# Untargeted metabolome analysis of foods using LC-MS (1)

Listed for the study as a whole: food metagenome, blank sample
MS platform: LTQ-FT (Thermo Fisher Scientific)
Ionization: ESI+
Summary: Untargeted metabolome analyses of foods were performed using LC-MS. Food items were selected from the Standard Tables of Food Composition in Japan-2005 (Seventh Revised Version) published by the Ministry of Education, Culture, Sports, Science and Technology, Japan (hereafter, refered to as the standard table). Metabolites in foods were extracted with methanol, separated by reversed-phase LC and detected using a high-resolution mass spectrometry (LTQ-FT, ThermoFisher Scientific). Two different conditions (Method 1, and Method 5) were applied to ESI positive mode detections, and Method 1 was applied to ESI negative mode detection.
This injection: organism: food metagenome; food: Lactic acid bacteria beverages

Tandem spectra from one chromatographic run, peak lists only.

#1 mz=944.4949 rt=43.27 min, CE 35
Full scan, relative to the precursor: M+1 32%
(472.2239, 157) (568.3821, 87) (584.2464, 77) (586.4831, 150) (603.3450, 236) (682.1818, 125) (683.3412, 207) (700.2873, 225) (716.4362, 763) (778.5756, 111) (795.3576, 1000) (796.3836, 419) (812.7592, 229) (813.4796, 738) (890.5110, 164) (908.4850, 76) (926.5032, 289) (927.5228, 154)

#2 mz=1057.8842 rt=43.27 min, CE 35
(904.1168, 332) (926.8467, 423) (996.4172, 664) (1005.4417, 471) (1007.8062, 768) (1011.3352, 516) (1013.6840, 633) (1015.8809, 1000)

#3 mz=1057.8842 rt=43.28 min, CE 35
(653.3688, 651) (654.4268, 692) (952.0601, 668) (979.9641, 834) (996.9456, 433) (1007.9117, 580) (1008.6389, 1000) (1016.3002, 595) (1022.0892, 841) (1031.1991, 719) (1041.1155, 449)

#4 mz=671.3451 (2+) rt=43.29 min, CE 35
(255.0433, 41) (300.1337, 116) (435.2123, 80) (440.3032, 45) (463.1787, 211) (521.7868, 189) (522.4603, 45) (571.3550, 131) (634.5253, 49) (635.4616, 285) (636.4849, 38) (707.3884, 182) (878.7522, 153) (879.5114, 1000) (880.5767, 164) (1042.5214, 311) (1043.6040, 60) (1141.5581, 78)

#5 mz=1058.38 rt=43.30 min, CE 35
(906.6423, 656) (955.4655, 707) (995.7307, 687) (997.8135, 602) (1012.7822, 895) (1028.3821, 1000) (1030.8506, 844)

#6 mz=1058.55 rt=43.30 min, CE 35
(653.3594, 1000) (967.5499, 562) (979.1760, 589) (992.7168, 637) (1011.5868, 560) (1020.8308, 987) (1024.8689, 714) (1031.0394, 639) (1034.5737, 776) (1043.3441, 484) (1044.3063, 465)

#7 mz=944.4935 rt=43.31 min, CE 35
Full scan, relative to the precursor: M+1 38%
(455.2310, 115) (472.3282, 236) (585.6232, 96) (586.4020, 101) (603.3421, 249) (682.2598, 111) (683.3654, 128) (716.3543, 743) (777.3666, 93) (778.2696, 164) (795.4155, 1000) (796.3065, 434) (813.3632, 957) (908.9290, 107) (909.6328, 119) (926.4055, 265) (927.5436, 183) (930.2181, 94)

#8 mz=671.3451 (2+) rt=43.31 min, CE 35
(255.1855, 47) (300.0561, 111) (418.1867, 37) (435.2277, 95) (440.3447, 39) (463.2023, 161) (521.9890, 248) (571.4814, 152) (634.8333, 43) (635.4615, 267) (636.5074, 60) (689.4706, 51) (707.3708, 153) (708.3941, 48) (879.4516, 1000) (880.4908, 346) (1042.5907, 206) (1043.6125, 131)

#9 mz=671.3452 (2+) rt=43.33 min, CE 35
(255.0519, 37) (300.1696, 103) (418.2332, 34) (435.4998, 46) (440.4620, 38) (463.1453, 149) (521.8504, 255) (522.4518, 43) (571.3110, 136) (635.3527, 264) (636.5350, 46) (689.5624, 41) (707.3987, 216) (879.4367, 1000) (880.5036, 229) (1042.5232, 346) (1043.5416, 91) (1141.5527, 55)

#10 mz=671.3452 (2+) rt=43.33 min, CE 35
(255.1256, 39) (300.1524, 111) (418.2031, 43) (435.2021, 96) (440.4396, 64) (463.1824, 195) (522.0248, 280) (571.5523, 106) (635.4240, 311) (636.4603, 90) (707.3907, 229) (708.4734, 61) (782.3790, 51) (879.4694, 1000) (880.4890, 404) (1042.5729, 257) (1043.6248, 111) (1141.6918, 39)

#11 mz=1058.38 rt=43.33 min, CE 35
(844.5312, 637) (949.8558, 480) (1001.9229, 726) (1005.6904, 1000) (1008.9150, 952) (1012.9741, 548) (1015.6658, 697) (1028.2582, 633) (1031.4534, 809) (1034.4055, 888)

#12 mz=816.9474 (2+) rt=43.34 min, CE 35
(351.1696, 310) (379.0720, 352) (450.1848, 204) (478.1932, 562) (479.2514, 78) (530.4559, 345) (578.5593, 85) (591.2414, 161) (627.8286, 113) (705.2505, 72) (928.5861, 1000) (929.7161, 306) (1025.6077, 156) (1042.5908, 781) (1043.7517, 288) (1138.6613, 103) (1155.7229, 500) (1156.7051, 239)

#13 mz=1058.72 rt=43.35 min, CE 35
(635.4911, 404) (653.6028, 894) (932.9581, 728) (989.1693, 457) (1003.3281, 669) (1011.8497, 610) (1013.1915, 576) (1021.8817, 1000) (1032.3495, 575) (1043.3662, 785)

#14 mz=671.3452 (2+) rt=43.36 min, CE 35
(255.1557, 52) (300.0894, 86) (418.3250, 36) (435.3148, 71) (440.3027, 56) (463.2878, 179) (521.8554, 201) (571.3969, 128) (635.4605, 282) (707.3291, 148) (782.4235, 36) (879.4492, 1000) (880.5359, 129) (1042.5559, 295) (1141.5618, 48)

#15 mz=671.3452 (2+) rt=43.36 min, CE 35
(255.0546, 48) (300.0031, 118) (418.3198, 45) (435.2225, 96) (440.4021, 67) (463.2268, 180) (521.8243, 165) (522.4418, 110) (571.3553, 99) (571.9786, 38) (635.4533, 265) (636.3719, 66) (707.3826, 171) (708.4789, 60) (879.4746, 1000) (880.5182, 362) (1042.6024, 287) (1043.5861, 115)

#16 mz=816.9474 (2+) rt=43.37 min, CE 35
(351.2428, 375) (379.1354, 357) (450.2137, 234) (478.2271, 615) (479.2869, 86) (530.4268, 355) (591.3203, 164) (628.1339, 117) (808.3218, 121) (928.6079, 1000) (929.5817, 370) (1042.6536, 733) (1043.6669, 251) (1138.6586, 100) (1139.7847, 80) (1155.7212, 525) (1156.6959, 290) (1254.7059, 86)

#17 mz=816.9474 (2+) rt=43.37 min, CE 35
(351.2265, 358) (379.0781, 425) (450.1839, 267) (478.2341, 718) (479.2362, 129) (530.4396, 358) (591.2785, 209) (628.1191, 184) (928.6189, 1000) (929.6580, 505) (930.6123, 110) (1025.6168, 175) (1042.6125, 756) (1043.6412, 413) (1138.7424, 101) (1155.7108, 597) (1156.7358, 312) (1157.8610, 101)

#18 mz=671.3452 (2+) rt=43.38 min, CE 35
(300.0932, 152) (418.1605, 76) (435.3162, 112) (440.5794, 74) (463.1577, 247) (464.1917, 87) (522.1332, 350) (571.6112, 191) (635.4261, 376) (636.4022, 147) (707.3454, 194) (708.3795, 144) (879.5193, 1000) (880.4543, 773) (881.5523, 194) (1042.5469, 276) (1043.5460, 269) (1044.6595, 66)

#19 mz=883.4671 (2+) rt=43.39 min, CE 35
(463.1650, 40) (652.4081, 217) (653.0787, 135) (707.4832, 106) (734.1944, 434) (783.6750, 102) (810.8155, 115) (861.3373, 41) (866.0800, 39) (1059.6450, 275) (1060.6245, 150) (1061.6525, 51) (1223.6819, 55) (1303.6787, 528) (1304.8207, 249) (1466.7513, 50) (1522.7980, 1000) (1523.8446, 822)

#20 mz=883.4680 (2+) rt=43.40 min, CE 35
(463.2095, 37) (652.4393, 182) (695.3773, 33) (707.4846, 53) (733.9702, 245) (762.1226, 43) (783.5365, 62) (801.6230, 43) (865.8012, 37) (1059.5840, 280) (1060.6475, 83) (1071.4929, 40) (1223.7905, 60) (1303.6718, 354) (1304.8356, 37) (1409.7906, 39) (1522.8147, 1000) (1523.8510, 84)

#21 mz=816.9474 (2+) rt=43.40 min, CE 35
(351.1855, 374) (379.1664, 351) (450.1263, 242) (478.2022, 503) (479.2120, 90) (530.4913, 282) (578.4666, 75) (591.2582, 193) (627.9074, 131) (645.5362, 74) (928.5908, 1000) (929.5815, 272) (1025.6140, 138) (1042.6005, 603) (1043.6538, 249) (1138.6570, 74) (1155.7194, 507) (1156.7588, 278)

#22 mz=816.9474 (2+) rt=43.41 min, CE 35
(351.2440, 377) (379.1143, 426) (380.2175, 125) (450.2053, 283) (478.2549, 606) (479.1844, 119) (530.4738, 366) (531.4357, 130) (591.2833, 145) (928.6617, 1000) (929.6531, 378) (1025.5961, 152) (1042.6436, 606) (1043.6877, 359) (1138.6482, 110) (1139.8225, 114) (1155.7249, 416) (1156.7738, 212)

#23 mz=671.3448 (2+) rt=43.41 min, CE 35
(300.0993, 137) (418.2477, 55) (435.2917, 100) (440.4340, 51) (463.1880, 183) (464.2758, 49) (522.0934, 238) (571.2523, 86) (571.9363, 98) (635.4428, 299) (636.4240, 100) (707.3786, 221) (708.4097, 89) (879.4662, 1000) (880.4955, 481) (881.4984, 82) (1042.5093, 241) (1043.5466, 179)

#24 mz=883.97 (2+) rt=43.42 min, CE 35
(463.1859, 77) (652.6004, 378) (707.4018, 129) (708.4453, 43) (734.2054, 402) (783.6451, 89) (801.5026, 37) (810.5756, 125) (866.0452, 65) (1059.5331, 282) (1060.6260, 170) (1223.8083, 39) (1303.7422, 404) (1304.8505, 246) (1466.6515, 43) (1522.7816, 1000) (1523.7562, 742) (1524.7266, 41)

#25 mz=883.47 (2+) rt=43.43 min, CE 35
(652.4728, 169) (679.4991, 34) (707.4283, 51) (734.0632, 240) (783.5878, 73) (810.4182, 45) (861.7556, 38) (930.1208, 38) (949.7912, 37) (1059.6553, 216) (1060.7284, 72) (1223.7014, 40) (1303.6752, 392) (1304.8004, 72) (1409.7690, 35) (1466.8115, 38) (1522.7778, 1000) (1523.7960, 145)

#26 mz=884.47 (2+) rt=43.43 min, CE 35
(652.6558, 359) (653.5651, 56) (707.3632, 141) (734.2449, 524) (734.9661, 89) (783.3685, 82) (784.1880, 83) (810.5135, 69) (922.4039, 152) (1059.5710, 291) (1060.6304, 240) (1061.6516, 80) (1303.6849, 354) (1304.6913, 362) (1305.7773, 108) (1522.7988, 1000) (1523.7837, 796) (1524.8207, 379)

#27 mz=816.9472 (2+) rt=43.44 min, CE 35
(351.1833, 471) (379.1559, 481) (450.2590, 306) (478.2327, 671) (479.3022, 249) (513.1334, 164) (530.5001, 440) (578.6158, 127) (591.3268, 287) (627.9318, 167) (928.5787, 1000) (929.6734, 510) (1025.7600, 180) (1042.6438, 607) (1043.7153, 306) (1138.5326, 117) (1155.7129, 695) (1156.7678, 288)

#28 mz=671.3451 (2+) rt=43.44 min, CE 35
(255.1594, 81) (300.1027, 150) (418.0156, 81) (435.3124, 86) (463.2185, 233) (464.1896, 111) (522.0454, 247) (522.8742, 110) (571.4584, 104) (635.3712, 415) (636.4570, 148) (707.3773, 171) (708.3592, 185) (879.5181, 967) (880.4960, 1000) (881.5280, 287) (1042.5548, 320) (1043.5292, 348)

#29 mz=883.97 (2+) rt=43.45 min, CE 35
(652.6934, 377) (695.2628, 39) (707.4238, 79) (734.1917, 522) (783.6396, 94) (801.7626, 41) (810.3186, 83) (852.9258, 47) (856.4662, 38) (1059.5864, 318) (1060.6135, 247) (1286.7443, 38) (1303.7271, 373) (1304.6783, 306) (1505.4424, 40) (1522.7977, 1000) (1523.7682, 719) (1524.8379, 72)

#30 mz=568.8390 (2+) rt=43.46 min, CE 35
(387.4120, 46) (405.3602, 391) (453.8242, 135) (489.2979, 176) (503.2870, 1000) (522.3109, 42) (545.9286, 36) (601.3769, 117) (615.5115, 51) (732.4493, 700) (743.5204, 106) (892.5400, 44) (906.5881, 161) (1005.6516, 256)

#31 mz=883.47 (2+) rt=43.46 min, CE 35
(530.4462, 50) (652.3731, 178) (707.5339, 81) (733.9505, 226) (783.5004, 52) (801.4045, 57) (810.6580, 69) (862.2905, 32) (864.8612, 33) (1059.5398, 254) (1060.6399, 51) (1223.7312, 48) (1303.7032, 388) (1304.9149, 46) (1409.8163, 38) (1466.6863, 43) (1522.7772, 1000) (1523.7816, 180)

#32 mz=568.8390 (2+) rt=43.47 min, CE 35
(387.2999, 31) (405.2537, 307) (406.3337, 33) (453.9207, 173) (489.4710, 156) (503.4790, 1000) (522.3061, 33) (601.3558, 65) (615.4937, 30) (732.4505, 522) (733.4498, 160) (743.4354, 112) (744.5373, 36) (906.5704, 145) (907.5347, 51) (1005.6699, 141) (1006.6103, 76)

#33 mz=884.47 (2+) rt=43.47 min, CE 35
(463.1303, 86) (652.6503, 382) (653.4993, 74) (707.3807, 118) (734.2263, 670) (735.0544, 137) (783.6428, 102) (811.0583, 87) (922.3342, 156) (1059.5513, 302) (1060.5974, 275) (1061.7181, 104) (1303.6576, 377) (1304.6915, 552) (1305.8099, 229) (1522.7570, 950) (1523.7577, 1000) (1524.8323, 509)

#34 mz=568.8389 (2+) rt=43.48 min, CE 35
(387.3751, 40) (394.2095, 41) (405.2638, 381) (453.7814, 151) (489.3386, 136) (503.2908, 1000) (504.2781, 30) (601.4393, 78) (615.4214, 67) (732.4275, 624) (743.5040, 118) (892.5423, 31) (906.5880, 180) (1005.5640, 264)

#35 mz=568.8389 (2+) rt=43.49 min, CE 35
(394.0734, 32) (405.2638, 344) (406.4197, 43) (453.7523, 94) (489.4589, 178) (503.4653, 1000) (601.3414, 59) (615.4492, 38) (732.4323, 517) (733.4670, 190) (743.4783, 106) (744.5751, 35) (906.5701, 145) (907.5694, 52) (1005.6613, 194) (1006.5922, 62)

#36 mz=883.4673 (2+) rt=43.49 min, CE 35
(530.6349, 64) (652.8607, 372) (653.5815, 81) (707.4312, 196) (733.9839, 230) (734.7197, 520) (783.8566, 79) (810.6962, 109) (900.4116, 59) (1059.5956, 247) (1060.6172, 269) (1061.6189, 77) (1303.6526, 282) (1304.7518, 496) (1305.7758, 208) (1522.7982, 848) (1523.8158, 1000) (1524.8964, 465)

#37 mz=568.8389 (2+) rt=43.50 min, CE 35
(394.1339, 33) (405.2879, 307) (406.3329, 68) (453.9726, 96) (489.5745, 137) (503.4995, 1000) (504.4299, 73) (601.3906, 55) (615.3575, 40) (732.4482, 394) (733.4578, 183) (734.4475, 33) (743.5262, 86) (744.5067, 40) (906.5347, 81) (907.4920, 65) (1005.6028, 152) (1006.5703, 85)

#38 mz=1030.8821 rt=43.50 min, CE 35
(884.8756, 380) (991.9622, 1000) (1001.5825, 306) (1010.4077, 256) (1016.1738, 565)

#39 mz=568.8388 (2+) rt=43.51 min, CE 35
(387.2810, 30) (405.3068, 388) (453.7353, 156) (489.3287, 173) (503.3375, 1000) (522.2986, 37) (601.3016, 102) (615.4724, 47) (732.4263, 702) (743.5030, 160) (892.4896, 31) (906.5159, 218) (1005.5972, 275)

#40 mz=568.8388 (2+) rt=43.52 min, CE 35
(405.2684, 277) (406.3707, 33) (453.7772, 119) (454.4431, 47) (489.3884, 90) (489.9952, 41) (503.4947, 1000) (601.3923, 47) (615.5001, 40) (732.4281, 479) (733.5014, 143) (743.5106, 85) (744.4847, 44) (906.5289, 99) (907.6183, 52) (1005.5742, 153) (1006.7167, 66)

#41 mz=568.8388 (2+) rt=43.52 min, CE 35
(405.2598, 454) (406.3235, 103) (453.9481, 163) (489.6093, 219) (503.3434, 1000) (503.9988, 541) (522.3649, 53) (560.1135, 58) (601.3469, 57) (615.4074, 57) (732.4299, 598) (733.4617, 321) (743.5267, 109) (744.5229, 48) (906.4926, 130) (907.6077, 90) (1005.5473, 157) (1006.5600, 121)

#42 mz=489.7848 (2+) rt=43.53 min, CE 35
(326.2225, 468) (635.3486, 39) (653.4232, 1000)

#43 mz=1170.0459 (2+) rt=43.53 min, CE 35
(960.2124, 44) (1008.1066, 67) (1047.2677, 435) (1053.3049, 125) (1062.2550, 1000) (1080.4243, 62) (1143.1998, 39) (1152.2047, 111) (1708.7574, 37) (1906.9215, 31) (1943.1024, 247) (1956.4250, 67) (1968.8997, 107) (1978.0588, 53) (1990.9100, 52) (1993.4290, 237) (1998.0219, 139)

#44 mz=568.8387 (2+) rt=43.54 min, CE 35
(394.2252, 48) (405.3041, 442) (406.2992, 99) (454.0041, 146) (489.6529, 198) (503.3491, 1000) (503.9775, 510) (522.3524, 45) (601.4059, 72) (615.3944, 52) (732.4333, 581) (733.5013, 244) (743.5217, 115) (744.5694, 50) (906.5027, 126) (907.5986, 68) (1005.6363, 195) (1006.6092, 106)

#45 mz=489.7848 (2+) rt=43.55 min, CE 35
(326.2230, 510) (635.3954, 32) (653.3345, 1000)

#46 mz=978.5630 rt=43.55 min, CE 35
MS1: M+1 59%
(326.3453, 54) (340.3077, 37) (453.4069, 85) (522.1918, 97) (618.3933, 116) (635.3959, 562) (636.4634, 209) (653.4495, 1000) (778.5251, 363) (960.6776, 40)

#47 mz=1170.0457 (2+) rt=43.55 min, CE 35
(923.5782, 32) (960.2936, 45) (1008.2284, 36) (1047.2682, 469) (1053.2556, 144) (1062.2400, 1000) (1080.0049, 52) (1143.0392, 45) (1152.2383, 148) (1708.7592, 34) (1970.4789, 95) (1972.0242, 36) (1972.9427, 34) (1988.9426, 35) (1993.7091, 50)

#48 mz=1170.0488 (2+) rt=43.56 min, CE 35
(415.3350, 36) (945.1759, 33) (960.1014, 70) (1008.0039, 56) (1047.0161, 452) (1053.1552, 160) (1059.0809, 42) (1062.0432, 1000) (1080.0448, 110) (1143.0300, 35) (1152.1351, 113) (1708.8712, 37) (1878.2738, 33) (1906.6927, 47) (1985.9667, 59) (1986.9905, 89) (1994.9296, 39)

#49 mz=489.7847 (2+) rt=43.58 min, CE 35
(326.2180, 502) (635.4105, 31) (653.4399, 1000)

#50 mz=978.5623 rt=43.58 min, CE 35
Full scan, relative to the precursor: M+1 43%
(326.3283, 67) (340.2585, 42) (453.3484, 84) (522.2350, 106) (523.3076, 31) (618.4121, 109) (635.3839, 615) (636.4642, 238) (653.3810, 1000) (750.5256, 37) (778.4175, 452) (960.6536, 35)

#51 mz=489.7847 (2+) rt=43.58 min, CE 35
(326.2004, 538) (653.3740, 1000) (654.4641, 104)

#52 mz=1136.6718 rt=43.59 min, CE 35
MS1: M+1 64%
(502.3577, 155) (504.3027, 47) (601.4139, 355) (615.4779, 102) (714.3458, 88) (732.5099, 379) (743.5726, 179) (778.4727, 62) (845.5079, 111) (877.4623, 52) (888.6160, 50) (889.6110, 50) (892.5457, 53) (906.5970, 420) (987.4944, 49) (988.5774, 89) (1005.5994, 1000) (1118.4352, 93)

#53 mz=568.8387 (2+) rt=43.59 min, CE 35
(405.2925, 246) (406.3188, 151) (454.3494, 122) (489.7545, 147) (490.5087, 54) (503.7725, 1000) (504.4365, 263) (546.6246, 45) (560.5472, 47) (732.4578, 200) (733.4914, 414) (734.4584, 102) (743.4788, 43) (744.5003, 75) (907.5659, 116) (908.5911, 45) (1006.6030, 181) (1007.6035, 67)

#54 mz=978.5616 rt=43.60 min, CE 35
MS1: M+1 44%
(326.2702, 76) (453.3734, 73) (522.2288, 88) (618.4779, 96) (635.3845, 566) (636.3496, 238) (653.4035, 1000) (750.5982, 34) (778.4574, 354)

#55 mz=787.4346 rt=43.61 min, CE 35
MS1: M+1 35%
(323.2220, 107) (394.2292, 34) (412.2359, 56) (470.3823, 76) (539.3393, 41) (543.3897, 253) (557.4435, 102) (621.4589, 41) (628.4214, 64) (638.3737, 406) (640.5472, 175) (656.4687, 1000) (769.4091, 125)

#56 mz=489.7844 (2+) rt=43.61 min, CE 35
(326.2508, 537) (327.3149, 31) (635.3721, 32) (653.3831, 1000) (654.3871, 124)

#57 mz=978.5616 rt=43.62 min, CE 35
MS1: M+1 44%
(326.3201, 71) (340.2639, 32) (453.2986, 71) (522.2524, 86) (523.3480, 41) (618.4317, 78) (635.4326, 546) (636.3892, 345) (637.4062, 47) (653.3774, 1000) (654.4315, 219) (750.4907, 35) (778.4356, 326) (779.4779, 98)

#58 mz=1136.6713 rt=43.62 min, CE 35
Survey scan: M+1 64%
(502.3173, 137) (584.2336, 43) (601.2930, 374) (615.4333, 84) (714.4707, 103) (732.4023, 422) (743.5388, 135) (845.5632, 136) (877.3541, 57) (888.4172, 59) (892.4375, 74) (906.4966, 428) (977.6560, 55) (987.7676, 63) (988.6804, 49) (1005.5891, 1000) (1118.6140, 97) (1119.4663, 69)

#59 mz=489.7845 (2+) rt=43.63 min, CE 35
(326.2505, 567) (653.4002, 1000) (654.4589, 112)

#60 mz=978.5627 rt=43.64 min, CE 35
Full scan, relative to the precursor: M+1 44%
(326.1878, 58) (340.2425, 41) (453.2610, 71) (522.2242, 93) (523.2991, 36) (618.3633, 99) (619.4306, 32) (635.4069, 520) (636.3954, 297) (637.4901, 36) (653.3872, 1000) (654.3824, 171) (778.4274, 315) (779.4385, 87)

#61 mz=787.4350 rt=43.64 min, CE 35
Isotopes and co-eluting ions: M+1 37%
(323.2010, 127) (412.2656, 36) (470.3594, 89) (539.4232, 55) (543.3665, 227) (557.3220, 74) (628.4826, 46) (638.3333, 378) (640.4578, 160) (656.4030, 1000) (769.4719, 131)

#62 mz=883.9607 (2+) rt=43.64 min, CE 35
(463.2976, 80) (653.1369, 578) (654.0590, 79) (707.3932, 174) (708.5102, 89) (734.7037, 927) (735.5652, 136) (784.1359, 159) (811.0042, 90) (1060.5623, 568) (1061.6586, 313) (1304.6621, 810) (1305.7677, 498) (1306.8640, 122) (1523.0978, 193) (1523.8253, 1000) (1524.8401, 795) (1525.8270, 231)

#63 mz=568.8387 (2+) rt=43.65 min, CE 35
(405.2773, 212) (406.3995, 125) (454.2456, 99) (489.7505, 115) (490.4213, 31) (503.9044, 1000) (560.3405, 31) (602.4611, 32) (616.4944, 32) (732.4530, 153) (733.4702, 333) (734.4232, 81) (744.4989, 60) (907.6647, 112) (908.5057, 37) (1005.8962, 41) (1006.6203, 139) (1007.6506, 46)

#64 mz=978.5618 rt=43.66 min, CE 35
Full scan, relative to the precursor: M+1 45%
(326.2196, 72) (340.1318, 38) (453.2996, 71) (522.2630, 90) (618.4222, 86) (635.4119, 534) (636.3950, 297) (637.4160, 41) (653.3807, 1000) (654.4643, 156) (750.4503, 37) (778.4216, 360) (779.4779, 76)

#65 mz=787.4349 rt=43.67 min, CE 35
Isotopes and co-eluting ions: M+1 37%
(323.2476, 110) (394.2858, 48) (412.3270, 52) (470.3869, 101) (539.3325, 53) (543.4216, 227) (557.3030, 77) (628.5002, 60) (638.3586, 343) (639.4753, 32) (640.4813, 155) (656.4758, 1000) (769.4083, 142) (770.5563, 32)

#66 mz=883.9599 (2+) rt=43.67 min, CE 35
(463.2472, 102) (653.1264, 537) (707.3348, 196) (708.3780, 87) (734.4955, 461) (735.1367, 477) (784.1738, 179) (811.1983, 157) (1060.6304, 412) (1061.5945, 334) (1062.6609, 97) (1304.7147, 865) (1305.7482, 529) (1306.7976, 132) (1523.1613, 287) (1523.8864, 1000) (1524.8031, 781) (1525.8300, 336)

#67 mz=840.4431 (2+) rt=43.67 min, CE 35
(244.1863, 65) (331.1174, 49) (530.8253, 103) (620.4769, 71) (652.9449, 1000) (696.4285, 54) (734.3969, 511) (735.0460, 132) (767.5091, 49) (817.4369, 40) (1060.5583, 406) (1061.5610, 128) (1121.5378, 59) (1236.7495, 45) (1304.6947, 277) (1305.6912, 85) (1436.7169, 390) (1437.8492, 61)

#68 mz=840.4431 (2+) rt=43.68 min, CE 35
(530.9769, 132) (620.3190, 91) (644.3257, 88) (653.1068, 990) (696.4373, 64) (725.5869, 42) (734.6750, 1000) (735.7209, 50) (767.8462, 127) (1060.6499, 411) (1061.6194, 289) (1121.6650, 58) (1236.6736, 52) (1304.7023, 399) (1305.7604, 218) (1323.5812, 37) (1436.8267, 362) (1437.7723, 223)

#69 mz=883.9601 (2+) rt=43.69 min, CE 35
(463.1591, 97) (653.0972, 587) (654.0176, 96) (707.4580, 176) (734.4276, 450) (735.0696, 531) (811.1218, 123) (866.7084, 94) (1060.5771, 544) (1061.5769, 263) (1062.6123, 89) (1304.7076, 734) (1305.7428, 472) (1306.8248, 122) (1523.1815, 217) (1523.9325, 1000) (1524.8633, 862) (1525.7974, 291)

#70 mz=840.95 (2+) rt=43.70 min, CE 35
(531.0341, 100) (620.4293, 128) (644.1216, 47) (653.1064, 946) (696.4790, 37) (734.6747, 1000) (735.6027, 45) (767.6455, 46) (984.5252, 43) (1060.5774, 440) (1061.6145, 227) (1121.5913, 35) (1236.5947, 46) (1304.6854, 295) (1305.6821, 135) (1436.8076, 273) (1437.8979, 169) (1467.8536, 43)

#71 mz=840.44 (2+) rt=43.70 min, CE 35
(331.0819, 48) (530.8242, 163) (620.4666, 97) (643.9354, 47) (653.0445, 1000) (725.5110, 73) (734.5220, 948) (767.3693, 57) (984.5862, 85) (1060.5645, 494) (1061.7330, 116) (1121.5880, 68) (1224.6292, 57) (1304.7208, 437) (1305.8116, 61) (1323.7543, 50) (1436.7267, 420) (1467.8507, 51)

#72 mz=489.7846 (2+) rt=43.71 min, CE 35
(326.2251, 744) (327.3393, 308) (635.4265, 32) (636.3843, 30) (653.3839, 1000) (654.3956, 992) (655.4630, 43)

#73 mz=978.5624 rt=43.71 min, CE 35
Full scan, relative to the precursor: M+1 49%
(326.3383, 82) (327.2789, 58) (454.3462, 44) (522.3080, 70) (523.3506, 73) (524.3674, 54) (618.4120, 52) (619.4435, 77) (635.4719, 314) (636.4153, 612) (637.3464, 405) (638.5450, 72) (653.3998, 511) (654.4168, 1000) (655.3638, 235) (778.4714, 97) (779.5048, 366) (780.4908, 149)

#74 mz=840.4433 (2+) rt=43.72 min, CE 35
(244.2859, 50) (530.9003, 96) (620.3600, 112) (644.1462, 65) (653.0911, 1000) (654.0462, 33) (696.5447, 34) (734.6729, 914) (735.6124, 34) (984.5530, 42) (1060.6311, 350) (1061.6093, 239) (1304.7250, 265) (1305.6808, 136) (1324.8311, 34) (1436.7328, 279) (1437.7311, 190)
